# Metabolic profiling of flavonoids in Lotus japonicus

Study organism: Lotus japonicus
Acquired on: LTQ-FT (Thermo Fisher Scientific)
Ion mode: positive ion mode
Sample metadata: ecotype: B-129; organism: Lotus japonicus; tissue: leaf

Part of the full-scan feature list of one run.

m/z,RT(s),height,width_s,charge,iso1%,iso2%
847.049,2337,2.4e5,3,-,-,-
519.207,2337,1.6e5,15,-,-,-
1123.641,2338,2.5e5,3,-,-,-
536.234,2338,2.0e5,15,1,28,-
847.194,2339,1.9e5,24,-,-,-
853.276,2339,1.7e5,9,1,46,11
847.046,2340,2.3e5,3,-,-,-
541.182,2341,1.6e5,3,-,-,-
967.791,2341,1.2e5,14,-,-,-
652.281,2348,2.9e5,10,-,-,-
235.180,2352,1.7e5,3,-,-,-
667.297,2353,1.8e5,10,1,29,8
609.260,2356,2.8e5,4,-,-,-
303.048,2359,1.4e5,2,-,-,-
879.129,2360,1.2e5,17,1,47,14
578.150,2361,1.3e5,13,1,26,-
580.097,2361,1.2e5,14,2,56,-
1124.605,2361,3.3e5,5,-,-,-
609.253,2364,1.5e5,6,-,-,-
1123.644,2376,3.9e5,3,-,-,-
778.810,2383,1.1e5,12,-,-,-
848.297,2383,1.4e5,11,1,49,12
1123.634,2388,5.6e5,3,-,-,-
1123.638,2400,4.7e5,4,-,-,-
1009.516,2400,1.3e5,9,1,28,-
644.312,2402,2.3e5,9,1,26,5
609.269,2402,1.6e5,3,-,-,-
649.268,2403,1.3e5,10,-,-,-
848.297,2405,1.4e5,11,1,45,14
997.311,2406,2.3e5,12,1,51,-
1123.634,2406,3.9e5,3,-,-,-
235.180,2414,2.0e5,3,-,-,-
609.269,2417,2.2e5,3,-,-,-
235.181,2419,2.5e5,3,-,-,-
376.038,2421,2.2e5,3,-,-,-
1123.643,2428,3.1e5,3,-,-,-
312.005,2429,2.7e5,3,-,-,-
209.058,2430,3.8e5,4,-,-,-
249.204,2430,3.2e5,3,-,-,-
609.268,2430,1.8e5,3,1,25,-
1125.645,2432,1.6e5,6,-,-,-
1123.643,2434,6.7e5,3,-,-,-
609.270,2437,1.8e5,3,-,-,-
1123.635,2441,5.3e5,5,-,-,-
1125.653,2447,1.5e5,6,-,-,-
235.178,2454,2.4e5,4,-,-,-
1124.730,2458,2.3e5,3,-,-,-
1123.630,2463,6.1e5,3,-,-,-
1123.645,2467,4.3e5,4,-,-,-
271.190,2470,1.9e5,3,-,-,-
271.189,2473,1.7e5,3,-,-,-
1123.642,2477,6.3e5,4,-,-,-
609.258,2478,1.5e5,6,-,-,-
536.234,2478,1.1e5,12,1,27,-
235.181,2482,2.4e5,3,-,-,-
609.265,2482,1.9e5,3,-,-,-
1123.643,2494,5.1e5,3,-,-,-
271.186,2494,2.4e5,3,-,-,-
207.157,2494,1.2e5,4,-,-,-
271.186,2498,2.2e5,3,-,-,-
609.269,2498,2.1e5,4,-,-,-
1125.640,2503,1.3e5,8,-,-,-
271.189,2505,1.8e5,3,-,-,-
609.269,2509,1.7e5,4,-,-,-
609.272,2513,2.1e5,3,-,-,-
1123.633,2519,3.9e5,4,-,-,-
235.182,2522,1.6e5,3,-,-,-
609.268,2524,2.3e5,3,-,-,-
1123.642,2526,5.1e5,2,-,-,-
609.261,2528,1.7e5,6,-,-,-
235.178,2530,2.1e5,3,-,-,-
235.182,2533,2.2e5,3,-,-,-
1121.573,2541,1.8e5,19,1,60,21
609.269,2543,1.2e5,4,1,7,-
1123.635,2548,6.3e5,2,-,-,-
271.189,2551,1.7e5,2,-,-,-
1123.637,2567,6.0e5,5,-,-,-
1125.617,2573,1.9e5,3,-,-,-
271.189,2575,1.5e5,4,-,-,-
1123.635,2579,6.2e5,6,-,-,-
609.268,2579,1.7e5,3,-,-,-
967.343,2588,1.4e5,19,-,-,-
609.271,2592,1.5e5,3,-,-,-
1091.562,2601,1.5e5,13,-,-,-
1123.642,2603,6.0e5,5,-,-,-
714.224,2608,1.8e5,11,1,37,9
609.266,2611,2.3e5,4,-,-,-
1123.645,2614,7.5e5,5,-,-,-
285.167,2615,3.0e5,2,-,-,-
271.188,2618,1.7e5,3,-,-,-
482.260,2618,4.1e5,11,1,22,2
447.222,2618,1.4e5,10,-,-,-
487.216,2619,3.7e5,9,1,13,-
609.262,2619,1.9e5,6,-,-,-
1123.633,2622,5.7e5,8,-,-,-
1125.648,2622,1.4e5,5,-,-,-
609.270,2624,1.8e5,3,-,-,-
1125.625,2626,1.3e5,3,-,-,-
1124.768,2627,4.1e5,3,-,-,-
378.033,2628,1.8e5,3,-,-,-
235.181,2630,1.9e5,3,-,-,-
609.264,2631,2.6e5,4,-,-,-
810.392,2640,1.4e5,3,-,-,-
1123.643,2655,5.9e5,9,-,-,-
378.031,2658,1.2e5,4,-,-,-
271.187,2661,1.7e5,3,-,-,-
225.069,2665,1.3e5,3,-,-,-
235.181,2666,1.6e5,3,-,-,-
326.023,2669,3.4e5,5,-,-,-
328.019,2669,2.7e5,3,-,-,-
509.061,2672,2.3e5,19,1,24,41
328.022,2673,3.4e5,3,-,-,-
1261.584,2673,2.6e5,13,1,67,28
609.271,2674,1.5e5,4,-,-,-
631.296,2675,1.8e5,13,-,-,-
507.064,2676,4.1e5,14,-,-,-
328.022,2677,3.1e5,3,-,-,-
225.074,2680,2.8e5,3,-,-,-
1123.645,2684,3.8e5,4,-,-,-
1123.750,2693,6.0e5,4,-,-,-
1123.643,2695,4.1e5,5,-,-,-
1125.615,2697,1.3e5,3,-,-,-
609.268,2698,2.1e5,3,-,-,-
609.266,2704,2.4e5,3,-,-,-
271.189,2710,1.5e5,2,-,-,-
249.205,2713,2.5e5,3,-,-,-
609.265,2713,1.3e5,3,-,-,-
609.270,2724,1.5e5,2,-,-,-
1123.676,2734,8.8e5,637,-,-,-
609.273,2734,2.8e5,3,-,-,-
1123.638,2736,5.5e5,4,-,-,-
1123.638,2756,7.2e5,8,-,-,-
224.183,2758,1.4e5,3,-,-,-
1123.636,2771,5.7e5,8,-,-,-
1124.730,2771,3.7e5,4,-,-,-
1123.639,2781,8.6e5,3,-,-,-
609.271,2781,2.8e5,3,-,-,-
235.183,2791,2.1e5,3,-,-,-
271.187,2791,2.1e5,3,-,-,-
610.284,2797,1.2e5,664,-,-,-
609.266,2798,2.3e5,3,-,-,-
1123.641,2801,6.1e5,13,-,-,-
1123.648,2808,7.4e5,2,-,-,-
1123.641,2820,4.8e5,3,-,-,-
609.271,2823,1.7e5,3,-,-,-
1123.643,2826,6.1e5,5,-,-,-
1123.634,2832,5.1e5,2,-,-,-
609.266,2833,1.6e5,4,-,-,-
235.178,2833,1.9e5,5,-,-,-
235.178,2846,2.2e5,3,-,-,-
810.916,2848,1.3e5,666,-,-,-
1123.633,2854,4.5e5,3,-,-,-
609.261,2854,1.2e5,5,-,-,-
609.271,2863,1.7e5,3,1,4,-
1123.639,2873,6.4e5,3,-,-,-
235.181,2874,2.0e5,3,-,-,-
1123.726,2877,5.1e5,3,-,-,-
609.270,2880,2.0e5,3,-,-,-
1123.646,2883,6.4e5,6,-,-,-
235.178,2890,2.5e5,5,-,-,-
609.271,2896,2.3e5,4,-,-,-
1124.744,2899,4.3e5,3,-,-,-
271.185,2902,2.0e5,2,-,-,-
609.270,2902,1.9e5,3,-,-,-
609.272,2914,1.8e5,3,-,-,-
1123.645,2918,7.9e5,8,-,-,-
1124.680,2928,5.9e5,607,-,-,-
1123.641,2929,5.1e5,5,-,-,-
235.179,2929,1.9e5,3,-,-,-
609.268,2932,2.0e5,4,-,-,-
271.187,2933,2.2e5,4,-,-,-
1123.642,2935,5.7e5,7,-,-,-
378.037,2935,1.9e5,3,-,-,-
609.268,2936,2.2e5,4,-,-,-
207.160,2945,1.3e5,3,-,-,-
609.272,2947,1.4e5,4,-,-,-
609.269,2951,1.6e5,3,-,-,-
235.182,2952,2.3e5,3,-,-,-
609.265,2955,1.9e5,3,-,-,-
207.159,2959,1.1e5,3,-,-,-
1123.637,2966,7.6e5,6,-,-,-
609.265,2966,2.4e5,3,-,-,-
271.190,2969,2.2e5,3,-,-,-
609.271,2969,1.7e5,3,1,4,-
609.267,2973,1.8e5,3,-,-,-
609.263,2980,2.2e5,3,-,-,-
1125.683,2980,2.0e5,640,-,-,-
1124.740,2984,3.8e5,3,-,-,-
609.306,2987,2.2e5,3,-,-,-
810.414,2990,1.5e5,662,-,-,-
235.180,2991,2.1e5,3,-,-,-
609.265,3062,1.3e5,5,-,-,-
810.386,3100,1.4e5,3,-,-,-
480.982,3110,1.7e5,3,-,-,-
551.342,3117,1.2e5,4,-,-,-
609.266,3125,2.4e5,4,-,-,-
308.002,3125,1.2e5,3,-,-,-
480.987,3131,1.5e5,3,-,-,-
810.395,3132,1.7e5,3,-,-,-
609.280,3138,1.5e6,4,1,34,6
810.414,3138,1.1e6,4,2,82,-
814.987,3138,8.3e5,4,1,31,104
1101.694,3138,8.2e5,4,1,68,24
1123.675,3138,5.7e5,4,1,68,-
818.981,3138,4.8e5,4,1,29,33
1118.720,3138,4.4e5,4,1,65,-
812.990,3138,3.4e5,4,-,-,-
551.351,3138,1.7e5,4,-,-,-
672.133,3138,1.5e5,3,-,-,-
1163.615,3138,1.4e5,4,1,77,57
480.985,3155,1.6e5,4,-,-,-
609.271,3156,1.5e5,3,-,-,-
480.981,3163,1.8e5,3,-,-,-
480.984,3165,1.4e5,3,-,-,-
810.392,3168,1.3e5,3,-,-,-
480.981,3170,1.7e5,3,-,-,-
810.388,3178,1.7e5,3,-,-,-
480.985,3191,1.3e5,3,1,21,-
609.268,3196,1.2e5,3,-,-,-
609.282,3201,7.3e5,3,-,-,-
480.985,3201,2.5e5,3,-,-,-
480.986,3204,1.4e5,3,-,-,-
609.269,3210,2.1e5,3,-,-,-
235.183,3223,1.8e5,3,-,-,-
609.265,3242,1.9e5,4,-,-,-
478.984,3253,1.2e5,3,-,-,-
308.001,3260,2.1e5,3,-,-,-
610.284,3260,1.4e5,16,-,-,-
308.000,3265,1.5e5,3,-,-,-
478.988,3265,1.5e5,3,-,-,-
480.986,3267,1.3e5,3,-,-,-
1102.464,3274,1.3e5,3,-,-,-
480.984,3278,1.3e5,3,-,-,-
609.272,3285,1.6e5,4,-,-,-
609.267,3296,1.7e5,3,-,-,-
609.269,3300,1.8e5,3,1,4,-
609.269,3303,2.0e5,5,-,-,-
609.268,3312,2.1e5,4,-,-,-
235.181,3313,1.8e5,3,-,-,-
810.391,3318,2.0e5,3,-,-,-
309.997,3335,2.6e5,2,-,-,-
480.983,3335,1.4e5,3,-,-,-
610.275,3344,2.6e5,4,-,-,-
818.978,3344,1.3e5,4,-,-,-
810.393,3347,2.4e5,3,-,-,-
480.981,3362,1.7e5,3,-,-,-
609.271,3364,3.5e5,3,-,-,-
235.182,3369,1.5e5,3,-,-,-
609.279,3371,5.9e5,3,-,-,-
480.980,3371,2.1e5,3,-,-,-
478.984,3371,1.4e5,3,-,-,-
814.957,3371,1.4e5,3,-,-,-
609.266,3378,1.6e5,3,1,39,-
609.270,3399,1.7e5,3,-,-,-
609.272,3411,2.6e5,3,-,-,-
235.179,3414,1.4e5,3,-,-,-
